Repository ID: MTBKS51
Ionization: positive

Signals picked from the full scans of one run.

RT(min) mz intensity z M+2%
17.77 411.370 1.8e2 - -
17.77 443.341 1.8e2 - -
17.77 625.646 1.8e2 - -
17.77 692.699 1.6e2 - -
17.77 541.450 1.5e2 - -
17.77 584.618 1.4e2 - -
17.77 528.552 1.3e2 - -
17.77 540.441 1.3e2 - -
17.77 639.656 1.3e2 - -
17.77 652.561 1.3e2 - -
17.77 427.404 1.2e2 - -
17.77 713.629 1.1e2 - -
17.77 525.413 1.1e2 - -
17.77 458.377 1.1e2 - -
17.77 399.367 1.0e2 - -
17.77 567.462 9.7e1 - -
17.77 486.511 9.1e1 - -
17.77 581.471 8.9e1 - -
17.77 523.861 8.0e1 - -
17.77 413.282 6.5e1 - -
17.77 459.365 1.9e2 - -
17.77 514.440 1.7e2 - -
17.77 682.630 1.6e2 - -
17.77 217.109 8.0e1 - -
17.77 471.480 7.6e1 - -
17.77 715.684 7.4e1 - -
17.77 533.369 6.8e1 - -
17.78 497.491 1.9e2 - -
17.78 397.354 1.9e2 - -
17.78 486.408 1.7e2 - -
17.78 613.528 1.5e2 - -
17.78 457.359 1.4e2 - -
17.78 335.283 1.2e2 - -
17.78 679.694 1.0e2 - -
17.78 379.311 1.0e2 - -
17.78 539.430 9.9e1 - -
17.78 499.513 9.3e1 - -
17.78 659.516 8.9e1 - -
17.78 689.538 8.6e1 - -
17.78 625.512 7.5e1 - -
